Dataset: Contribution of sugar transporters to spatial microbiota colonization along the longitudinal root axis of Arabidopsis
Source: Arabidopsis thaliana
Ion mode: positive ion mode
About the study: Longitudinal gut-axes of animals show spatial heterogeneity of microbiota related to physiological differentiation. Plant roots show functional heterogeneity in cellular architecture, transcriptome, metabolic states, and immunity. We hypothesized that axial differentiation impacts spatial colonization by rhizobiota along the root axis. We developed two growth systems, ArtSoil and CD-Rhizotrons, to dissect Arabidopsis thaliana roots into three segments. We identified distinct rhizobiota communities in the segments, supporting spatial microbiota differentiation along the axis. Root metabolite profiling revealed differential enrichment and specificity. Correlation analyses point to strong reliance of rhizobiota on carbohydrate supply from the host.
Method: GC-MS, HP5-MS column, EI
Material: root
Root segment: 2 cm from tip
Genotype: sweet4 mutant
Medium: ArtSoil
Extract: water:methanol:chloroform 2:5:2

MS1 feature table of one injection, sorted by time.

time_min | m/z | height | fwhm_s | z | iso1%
8.45 | 99.0 | 2.6e3 | 2 | - | -
8.45 | 84.1 | 2.3e3 | 2 | - | -
8.46 | 173.0 | 1.4e3 | 2 | - | -
8.46 | 145.0 | 2.8e3 | 2 | - | -
8.46 | 157.0 | 1.6e3 | 2 | - | -
8.46 | 129.0 | 5.3e3 | 2 | - | -
8.48 | 228.0 | 6.8e3 | 2 | 1 | 21
8.48 | 98.1 | 2.9e3 | 2 | - | -
8.49 | 70.1 | 4.0e3 | 2 | - | -
8.49 | 125.0 | 2.3e3 | 2 | - | -
8.49 | 314.0 | 1.4e3 | 2 | 1 | 29
8.50 | 211.1 | 2.3e3 | 2 | 1 | 22
8.50 | 171.1 | 3.5e3 | 2 | 1 | 19
8.50 | 205.0 | 1.4e3 | 1 | 1 | 21
8.52 | 186.1 | 4.6e3 | 2 | 1 | 18
8.52 | 82.0 | 1.5e3 | 2 | - | -
8.56 | 117.0 | 6.0e3 | 2 | - | -
8.57 | 114.0 | 7.2e3 | 1 | - | -
8.57 | 188.0 | 3.6e3 | 1 | - | -
8.57 | 88.0 | 2.7e3 | 2 | - | -
8.57 | 116.0 | 2.2e3 | 2 | - | -
8.57 | 158.0 | 2.2e3 | 1 | - | -
8.57 | 144.0 | 1.6e3 | 2 | - | -
8.57 | 262.1 | 1.1e4 | 1 | 1 | 29
8.57 | 87.0 | 5.5e3 | 2 | - | -
8.57 | 172.1 | 5.0e3 | 1 | - | -
8.57 | 189.0 | 1.9e3 | 2 | - | -
8.58 | 128.0 | 2.8e3 | 2 | - | -
8.58 | 259.0 | 2.5e3 | 1 | 1 | 26
8.58 | 180.0 | 2.7e3 | 2 | - | -
8.60 | 240.0 | 1.5e3 | 1 | - | -
8.60 | 201.1 | 1.3e3 | 2 | 1 | 23
8.62 | 232.1 | 2.3e3 | 1 | - | -
8.62 | 260.1 | 1.6e3 | 1 | - | -
8.64 | 173.1 | 5.2e3 | 2 | - | -
8.64 | 99.0 | 3.6e3 | 2 | - | -
8.64 | 155.1 | 2.7e3 | 2 | - | -
8.64 | 82.0 | 1.7e3 | 3 | - | -
8.64 | 68.0 | 1.4e3 | 3 | - | -
8.64 | 156.1 | 4.9e3 | 1 | - | -
8.64 | 84.1 | 4.3e3 | 3 | - | -
8.64 | 128.0 | 3.5e3 | 2 | - | -
8.64 | 97.0 | 2.6e3 | 4 | - | -
8.65 | 174.0 | 1.6e3 | 2 | - | -
8.65 | 129.0 | 1.0e4 | 2 | - | -
8.65 | 204.1 | 1.0e4 | 2 | - | -
8.65 | 373.1 | 8.8e3 | 2 | 1 | 30
8.65 | 203.0 | 8.8e3 | 2 | - | -
8.65 | 219.1 | 7.3e3 | 1 | - | -
8.65 | 217.1 | 4.5e3 | 1 | - | -
8.65 | 220.1 | 3.5e3 | 1 | - | -
8.65 | 293.1 | 2.8e3 | 1 | - | -
8.65 | 359.0 | 1.8e3 | 2 | 1 | 36
8.65 | 114.0 | 1.6e3 | 2 | - | -
8.65 | 104.0 | 1.1e4 | 2 | - | -
8.65 | 297.1 | 8.0e3 | 2 | - | -
8.65 | 91.0 | 7.4e3 | 2 | - | -
8.65 | 101.0 | 6.3e3 | 2 | - | -
8.65 | 224.1 | 5.7e3 | 2 | - | -
8.65 | 89.8 | 5.3e3 | 2 | - | -
8.65 | 106.0 | 5.3e3 | 2 | - | -
8.65 | 108.9 | 3.4e3 | 2 | - | -
8.65 | 96.0 | 3.4e3 | 3 | - | -
8.65 | 93.0 | 3.3e3 | 2 | - | -
8.65 | 98.0 | 2.1e3 | 3 | - | -
8.65 | 170.9 | 1.8e3 | 2 | - | -
8.66 | 89.0 | 1.2e4 | 2 | - | -
8.66 | 120.0 | 1.2e4 | 2 | - | -
8.66 | 118.0 | 1.1e4 | 2 | - | -
8.66 | 70.0 | 9.9e3 | 2 | - | -
8.66 | 126.0 | 9.1e3 | 3 | - | -
8.66 | 175.0 | 9.1e3 | 2 | - | -
8.66 | 176.0 | 7.9e3 | 2 | - | -
8.66 | 113.0 | 7.4e3 | 2 | - | -
8.66 | 287.0 | 6.6e3 | 2 | 1 | 15
8.66 | 102.0 | 6.5e3 | 2 | - | -
8.66 | 387.1 | 6.0e3 | 1 | 1 | 36
8.66 | 139.0 | 5.0e3 | 2 | 1 | 19
8.66 | 241.0 | 4.4e3 | 2 | 1 | 17
8.66 | 237.0 | 4.2e3 | 2 | 1 | 28
8.66 | 143.0 | 4.2e3 | 2 | - | -
8.66 | 252.0 | 3.3e3 | 2 | - | -
8.66 | 83.0 | 2.7e3 | 3 | - | -
8.66 | 162.0 | 2.2e3 | 2 | - | -
8.66 | 112.0 | 1.9e3 | 3 | - | -
8.66 | 95.0 | 1.6e3 | 3 | - | -
8.66 | 187.0 | 1.6e3 | 2 | - | -
8.66 | 214.9 | 1.5e3 | 2 | - | -
8.66 | 161.0 | 6.7e3 | 2 | - | -
8.66 | 88.0 | 3.9e3 | 2 | - | -
8.66 | 311.1 | 2.2e3 | 1 | - | -
8.66 | 92.0 | 2.1e3 | 2 | - | -
8.66 | 281.0 | 1.9e3 | 2 | - | -
8.66 | 157.0 | 1.6e3 | 2 | - | -
8.66 | 295.1 | 1.8e3 | 2 | - | -
8.67 | 111.0 | 1.4e3 | 3 | - | -
8.70 | 224.0 | 2.9e3 | 2 | - | -
8.70 | 175.0 | 2.8e3 | 1 | - | -
8.70 | 238.0 | 1.5e3 | 2 | - | -
8.70 | 217.0 | 2.2e3 | 2 | - | -
8.71 | 144.0 | 3.5e3 | 1 | - | -
8.71 | 286.0 | 2.1e3 | 1 | - | -
8.71 | 146.1 | 1.2e4 | 2 | - | -
8.73 | 85.1 | 3.8e3 | 2 | - | -
8.73 | 116.0 | 3.7e3 | 2 | - | -
8.73 | 173.0 | 1.2e4 | 1 | 1 | 15
8.73 | 129.0 | 7.0e3 | 2 | - | -
8.73 | 101.0 | 5.9e3 | 2 | - | -
8.74 | 66.9 | 1.8e3 | 39 | - | -
8.75 | 163.0 | 3.7e3 | 2 | 1 | 9
8.75 | 164.9 | 2.2e3 | 2 | - | -
8.75 | 120.9 | 1.6e3 | 2 | - | -
8.75 | 181.0 | 1.2e4 | 2 | 1 | 12
8.75 | 155.0 | 1.1e4 | 1 | - | -
8.75 | 171.0 | 7.3e3 | 2 | 1 | 17
8.75 | 136.9 | 3.5e3 | 2 | 1 | 14
8.75 | 138.9 | 1.6e3 | 1 | - | -
8.77 | 83.0 | 2.2e3 | 2 | - | -
8.77 | 198.0 | 2.0e3 | 2 | - | -
8.78 | 280.1 | 1.3e3 | 2 | - | -
8.78 | 211.1 | 4.8e3 | 2 | 1 | 22
8.78 | 236.0 | 1.7e3 | 1 | - | -
8.78 | 252.0 | 1.3e3 | 1 | - | -
8.78 | 68.0 | 2.3e3 | 2 | - | -
8.78 | 265.0 | 1.6e3 | 1 | 1 | 29
8.80 | 341.0 | 2.5e3 | 1 | 1 | 29
8.81 | 231.0 | 3.9e3 | 1 | 1 | 27
8.82 | 194.9 | 1.3e3 | 2 | - | -
8.83 | 136.0 | 8.2e3 | 2 | 1 | 16
8.83 | 106.0 | 6.3e3 | 2 | - | -
8.84 | 99.0 | 1.4e3 | 2 | - | -
8.86 | 129.0 | 2.5e3 | 2 | - | -
8.86 | 173.0 | 2.0e3 | 2 | - | -
8.86 | 117.0 | 7.3e3 | 2 | - | -
8.86 | 219.1 | 4.7e3 | 1 | - | -
8.87 | 218.1 | 8.2e3 | 1 | - | -
8.87 | 100.0 | 4.0e3 | 2 | - | -
8.87 | 211.0 | 1.7e3 | 2 | 1 | 20
8.87 | 220.0 | 1.7e3 | 1 | - | -
8.87 | 232.1 | 1.8e3 | 2 | - | -
8.89 | 102.0 | 1.9e3 | 3 | - | -
8.93 | 341.0 | 2.2e3 | 2 | 1 | 35
8.93 | 156.1 | 3.1e3 | 2 | - | -
8.93 | 85.0 | 2.8e3 | 2 | - | -
8.93 | 84.0 | 1.6e3 | 2 | - | -
9.00 | 117.0 | 7.0e3 | 2 | - | -
9.00 | 201.0 | 1.5e3 | 2 | - | -
9.00 | 203.0 | 1.4e3 | 2 | - | -
9.00 | 161.9 | 1.4e3 | 1 | - | -
9.01 | 112.0 | 2.6e3 | 1 | - | -
9.01 | 217.0 | 2.0e3 | 4 | - | -
9.01 | 256.0 | 1.7e3 | 2 | - | -
9.02 | 177.0 | 1.5e3 | 2 | - | -
9.02 | 86.0 | 9.6e3 | 2 | - | -
9.02 | 100.0 | 6.0e3 | 2 | - | -
9.02 | 276.1 | 5.5e3 | 1 | 1 | 25
9.02 | 249.1 | 4.5e3 | 2 | - | -
9.02 | 250.1 | 2.0e3 | 2 | 1 | 22
9.02 | 101.0 | 2.0e3 | 3 | - | -
9.03 | 172.0 | 6.8e3 | 2 | - | -
9.03 | 173.0 | 4.1e3 | 2 | - | -
9.03 | 116.0 | 3.5e3 | 2 | - | -
9.03 | 218.1 | 2.1e3 | 2 | - | -
9.03 | 113.0 | 2.0e3 | 3 | - | -
9.04 | 129.0 | 4.3e3 | 2 | - | -
9.04 | 109.0 | 1.8e3 | 2 | - | -
9.04 | 111.0 | 1.5e3 | 2 | - | -
9.05 | 183.0 | 3.6e3 | 2 | - | -
9.05 | 156.1 | 2.1e3 | 2 | - | -
9.05 | 68.0 | 1.3e3 | 2 | - | -
9.07 | 98.0 | 2.1e3 | 2 | - | -
9.09 | 325.0 | 9.3e3 | 2 | 1 | 35
9.09 | 344.9 | 1.3e3 | 1 | 1 | 23
9.10 | 431.1 | 6.7e3 | 2 | 1 | 34
9.11 | 116.0 | 4.1e3 | 2 | - | -
9.11 | 240.0 | 2.1e3 | 1 | 1 | 24
9.14 | 71.1 | 6.5e3 | 2 | - | -
9.14 | 83.0 | 2.1e3 | 2 | - | -
9.14 | 85.1 | 4.2e3 | 2 | - | -
9.14 | 113.0 | 3.5e3 | 2 | - | -
9.14 | 185.0 | 2.1e3 | 3 | - | -
9.14 | 83.9 | 1.6e3 | 3 | - | -
9.14 | 201.1 | 1.3e3 | 2 | - | -
9.14 | 254.1 | 3.0e3 | 1 | 1 | 27
9.14 | 203.0 | 2.2e3 | 1 | - | -
9.16 | 180.0 | 3.6e3 | 2 | - | -
9.19 | 129.0 | 2.4e3 | 2 | - | -
9.22 | 183.0 | 2.7e3 | 1 | - | -
9.26 | 129.0 | 2.7e3 | 2 | - | -
9.27 | 100.0 | 8.9e3 | 2 | - | -
9.27 | 200.0 | 2.3e3 | 1 | 1 | 18
9.27 | 179.0 | 1.9e3 | 1 | - | -
9.27 | 218.0 | 1.7e3 | 2 | - | -
9.27 | 144.0 | 1.5e3 | 2 | - | -
9.27 | 202.0 | 4.5e3 | 1 | 1 | 23
9.27 | 186.0 | 4.0e3 | 1 | 1 | 17
9.28 | 133.0 | 7.5e3 | 2 | - | -
9.28 | 102.0 | 5.9e3 | 2 | - | -
9.28 | 217.0 | 2.7e3 | 2 | - | -
9.28 | 175.0 | 2.0e3 | 2 | - | -
9.29 | 103.0 | 1.1e4 | 2 | 1 | 15
9.29 | 205.1 | 7.2e3 | 1 | 1 | 22
9.29 | 307.1 | 3.9e3 | 1 | 1 | 30
9.29 | 117.0 | 6.8e3 | 2 | - | -
9.29 | 101.0 | 3.9e3 | 3 | - | -
9.29 | 116.0 | 3.6e3 | 4 | - | -
9.29 | 119.0 | 2.0e3 | 2 | - | -
9.29 | 183.0 | 1.7e3 | 2 | - | -
9.30 | 222.0 | 2.4e3 | 1 | 1 | 20
9.30 | 341.0 | 1.7e3 | 2 | - | -
9.31 | 89.0 | 1.7e3 | 3 | - | -
9.32 | 227.0 | 1.8e3 | 1 | 1 | 15
9.33 | 174.1 | 3.7e3 | 2 | - | -
9.33 | 86.0 | 3.4e3 | 2 | - | -
9.33 | 172.0 | 1.3e3 | 1 | - | -
9.33 | 285.1 | 6.7e3 | 2 | 1 | 22
9.35 | 255.1 | 8.1e3 | 1 | - | -
9.35 | 256.1 | 7.4e3 | 1 | 1 | 29
9.35 | 99.0 | 6.8e3 | 2 | - | -
9.35 | 113.0 | 4.0e3 | 2 | - | -
9.37 | 143.0 | 4.2e3 | 1 | - | -
9.42 | 103.0 | 5.2e3 | 2 | - | -
9.42 | 191.0 | 1.7e3 | 2 | - | -
9.45 | 106.0 | 1.7e3 | 61 | - | -
9.45 | 281.0 | 4.9e3 | 2 | 1 | 29
9.46 | 221.0 | 8.0e3 | 2 | 1 | 26
9.46 | 355.1 | 4.0e3 | 2 | 1 | 37
9.46 | 266.9 | 3.6e3 | 2 | - | -
9.46 | 443.1 | 2.5e3 | 2 | 1 | 44
9.46 | 217.0 | 3.4e3 | 1 | 1 | 22
9.46 | 213.0 | 1.5e3 | 1 | - | -
9.49 | 225.1 | 1.4e3 | 2 | - | -
9.51 | 132.0 | 1.2e4 | 1 | - | -
9.51 | 159.0 | 1.7e3 | 1 | - | -
9.51 | 171.1 | 3.1e3 | 2 | - | -
9.51 | 119.0 | 2.4e3 | 2 | - | -
9.51 | 60.9 | 2.4e3 | 2 | - | -
9.51 | 187.1 | 2.2e3 | 1 | - | -
9.51 | 172.1 | 1.5e3 | 1 | - | -
9.51 | 67.0 | 7.9e3 | 2 | - | -
9.51 | 81.1 | 7.6e3 | 2 | - | -
9.51 | 86.1 | 4.7e3 | 2 | - | -
9.51 | 153.1 | 2.4e3 | 2 | - | -
9.51 | 143.0 | 2.1e3 | 2 | - | -
9.51 | 141.0 | 1.8e3 | 2 | - | -
9.51 | 139.1 | 1.4e3 | 1 | - | -
9.52 | 157.1 | 8.1e3 | 1 | 1 | 15
9.53 | 240.0 | 2.3e3 | 2 | - | -
9.55 | 241.1 | 8.7e3 | 1 | 1 | 25
9.55 | 256.0 | 1.8e3 | 2 | - | -
9.60 | 193.0 | 8.0e3 | 2 | 1 | 16
9.60 | 119.0 | 6.4e3 | 2 | - | -
9.60 | 91.0 | 3.4e3 | 2 | - | -
9.60 | 89.0 | 2.0e3 | 2 | - | -
9.60 | 151.0 | 1.5e3 | 2 | - | -
9.60 | 101.0 | 6.3e3 | 2 | - | -
9.60 | 221.0 | 4.1e3 | 1 | - | -
9.60 | 208.0 | 2.3e3 | 2 | - | -
9.60 | 144.0 | 2.2e3 | 2 | - | -
9.60 | 133.0 | 1.2e4 | 2 | - | -
9.60 | 189.0 | 1.2e4 | 1 | - | -
9.60 | 116.0 | 1.2e4 | 1 | - | -
9.60 | 306.1 | 1.2e4 | 1 | 1 | 26
9.60 | 216.1 | 8.2e3 | 2 | - | -
9.60 | 117.0 | 8.0e3 | 2 | - | -
9.60 | 207.0 | 7.8e3 | 2 | - | -
9.60 | 132.0 | 7.5e3 | 2 | - | -
9.60 | 103.0 | 6.4e3 | 2 | - | -
9.60 | 114.1 | 6.3e3 | 2 | - | -
9.60 | 115.0 | 5.0e3 | 2 | - | -
9.60 | 190.0 | 4.2e3 | 2 | - | -
9.60 | 203.1 | 3.9e3 | 1 | - | -
9.60 | 174.0 | 3.7e3 | 1 | - | -
9.60 | 217.1 | 3.7e3 | 2 | - | -
9.60 | 172.0 | 2.9e3 | 2 | - | -
9.60 | 102.0 | 2.7e3 | 2 | - | -
9.60 | 85.0 | 2.5e3 | 2 | - | -
9.60 | 163.0 | 2.4e3 | 2 | - | -
9.60 | 86.0 | 2.2e3 | 2 | - | -
9.60 | 173.1 | 1.7e3 | 1 | - | -
9.60 | 158.0 | 1.4e3 | 1 | - | -
9.61 | 191.0 | 2.9e3 | 2 | - | -
9.61 | 175.0 | 1.4e3 | 2 | - | -
9.61 | 185.0 | 1.9e3 | 2 | - | -
9.64 | 230.1 | 3.0e3 | 1 | - | -
9.64 | 221.0 | 3.0e3 | 2 | 1 | 24
9.65 | 281.0 | 1.8e3 | 2 | - | -
9.65 | 84.0 | 1.6e3 | 2 | - | -
9.68 | 129.0 | 2.9e3 | 2 | - | -
9.72 | 179.0 | 1.5e3 | 2 | - | -
9.72 | 243.0 | 1.4e3 | 2 | - | -
9.72 | 202.0 | 2.0e3 | 1 | - | -
9.72 | 102.0 | 1.4e3 | 5 | - | -
9.72 | 215.0 | 1.4e3 | 2 | 1 | 26
9.72 | 151.0 | 1.4e3 | 2 | - | -
9.76 | 247.0 | 2.0e3 | 2 | 1 | 19
9.77 | 233.1 | 1.9e3 | 2 | - | -
9.77 | 234.1 | 1.8e3 | 2 | 1 | 24
9.77 | 306.1 | 2.9e3 | 1 | - | -
9.79 | 136.0 | 1.6e3 | 2 | - | -
9.81 | 240.0 | 3.8e3 | 2 | 1 | 23
9.81 | 281.0 | 2.6e3 | 2 | 1 | 25
9.82 | 221.0 | 6.2e3 | 2 | - | -
9.82 | 144.0 | 3.6e3 | 2 | - | -
9.82 | 222.0 | 1.7e3 | 2 | - | -
9.82 | 266.9 | 1.4e3 | 2 | - | -
9.82 | 233.1 | 1.2e4 | 2 | - | -
9.82 | 116.0 | 8.1e3 | 2 | - | -
9.82 | 133.0 | 6.5e3 | 2 | - | -
9.82 | 245.0 | 4.5e3 | 1 | 1 | 27
9.82 | 71.0 | 3.1e3 | 2 | - | -
9.82 | 101.0 | 2.9e3 | 2 | - | -
9.82 | 217.1 | 2.9e3 | 2 | - | -
9.82 | 335.1 | 2.0e3 | 1 | 1 | 34
9.82 | 218.0 | 1.4e3 | 2 | - | -
9.82 | 203.1 | 4.0e3 | 2 | 1 | 25
9.82 | 175.0 | 1.4e3 | 2 | - | -
9.83 | 145.1 | 1.2e4 | 2 | - | -
9.83 | 219.1 | 2.0e3 | 2 | - | -
9.83 | 111.1 | 4.8e3 | 2 | - | -
9.83 | 95.0 | 1.9e3 | 2 | - | -
9.83 | 185.0 | 1.7e3 | 2 | - | -
9.83 | 303.1 | 1.7e3 | 2 | - | -
9.83 | 83.0 | 1.6e3 | 2 | - | -
9.83 | 275.1 | 1.4e3 | 1 | 1 | 29
9.89 | 144.0 | 1.4e3 | 2 | - | -
9.90 | 132.0 | 6.2e3 | 2 | - | -
9.90 | 204.1 | 3.9e3 | 2 | - | -
9.90 | 115.0 | 3.9e3 | 2 | - | -
9.90 | 222.0 | 1.6e3 | 2 | - | -
9.90 | 129.0 | 1.2e4 | 2 | - | -
9.90 | 203.1 | 9.4e3 | 2 | - | -
9.90 | 293.1 | 9.3e3 | 1 | 1 | 29
9.90 | 202.1 | 9.0e3 | 1 | - | -
9.90 | 133.0 | 8.8e3 | 2 | - | -
9.90 | 320.2 | 7.3e3 | 2 | 1 | 27
9.90 | 102.0 | 4.5e3 | 2 | - | -
9.90 | 114.0 | 3.7e3 | 2 | - | -
9.90 | 86.0 | 3.4e3 | 2 | - | -
9.90 | 191.1 | 3.4e3 | 2 | 1 | 23
9.90 | 230.1 | 2.9e3 | 2 | - | -
9.90 | 186.0 | 2.4e3 | 1 | - | -
9.90 | 172.0 | 2.2e3 | 2 | - | -
9.90 | 116.0 | 2.1e3 | 2 | - | -
9.90 | 174.0 | 1.9e3 | 2 | - | -
9.90 | 160.0 | 1.6e3 | 2 | - | -
9.90 | 216.1 | 1.6e3 | 1 | - | -
9.90 | 231.0 | 1.5e3 | 1 | - | -
9.90 | 205.0 | 1.5e3 | 2 | - | -
9.90 | 163.0 | 1.4e3 | 1 | - | -
9.90 | 84.0 | 3.2e3 | 2 | - | -
9.90 | 159.0 | 1.9e3 | 2 | - | -
9.90 | 158.0 | 1.6e3 | 2 | - | -
9.91 | 85.1 | 1.1e4 | 2 | - | -
9.91 | 70.1 | 3.6e3 | 2 | - | -
9.91 | 198.2 | 1.9e3 | 2 | - | -
9.91 | 141.1 | 1.4e3 | 2 | - | -
9.91 | 89.0 | 4.2e3 | 2 | - | -
9.91 | 99.1 | 3.9e3 | 2 | - | -
9.91 | 97.0 | 3.6e3 | 2 | - | -
9.91 | 113.1 | 2.8e3 | 2 | - | -
9.91 | 98.0 | 2.5e3 | 2 | - | -
9.91 | 154.0 | 2.0e3 | 2 | - | -
9.91 | 96.0 | 1.7e3 | 3 | - | -
9.91 | 112.1 | 1.6e3 | 2 | - | -
9.91 | 228.1 | 6.7e3 | 1 | 1 | 18
9.91 | 87.0 | 5.9e3 | 2 | - | -
9.91 | 157.0 | 3.3e3 | 2 | - | -
9.91 | 83.0 | 3.2e3 | 2 | - | -
9.91 | 171.0 | 2.2e3 | 4 | - | -
9.91 | 173.0 | 1.8e3 | 2 | - | -
9.94 | 142.0 | 3.1e3 | 2 | - | -
9.94 | 268.0 | 1.3e3 | 2 | 1 | 25
9.95 | 174.0 | 1.9e3 | 2 | - | -
9.95 | 242.0 | 1.4e3 | 1 | - | -
9.97 | 228.0 | 1.6e3 | 2 | - | -
9.98 | 156.0 | 3.0e3 | 2 | - | -
9.98 | 231.0 | 1.4e3 | 2 | - | -
9.99 | 283.1 | 6.7e3 | 2 | 1 | 24
9.99 | 337.1 | 3.6e3 | 2 | 1 | 29
9.99 | 153.0 | 2.6e3 | 2 | - | -
9.99 | 181.0 | 2.5e3 | 2 | 1 | 20
9.99 | 238.0 | 1.8e3 | 1 | - | -
9.99 | 68.0 | 1.6e3 | 1 | - | -
9.99 | 352.1 | 1.5e3 | 1 | 1 | 28
9.99 | 355.0 | 7.9e3 | 2 | 1 | 35
9.99 | 267.0 | 7.6e3 | 2 | 1 | 28
9.99 | 261.1 | 4.6e3 | 1 | 1 | 25
9.99 | 191.0 | 3.5e3 | 2 | - | -
9.99 | 158.0 | 3.0e3 | 1 | - | -
9.99 | 205.0 | 1.8e3 | 2 | - | -
9.99 | 445.1 | 1.4e3 | 1 | 1 | 30
9.99 | 443.2 | 3.9e3 | 2 | 1 | 42
9.99 | 97.0 | 2.3e3 | 5 | - | -
9.99 | 339.0 | 1.4e3 | 1 | 1 | 38
9.99 | 186.0 | 1.4e3 | 2 | - | -
10.00 | 239.1 | 4.2e3 | 2 | 1 | 23
10.00 | 254.1 | 4.1e3 | 2 | 1 | 27
10.01 | 141.0 | 2.0e3 | 2 | - | -
10.01 | 305.1 | 1.5e3 | 1 | 1 | 28
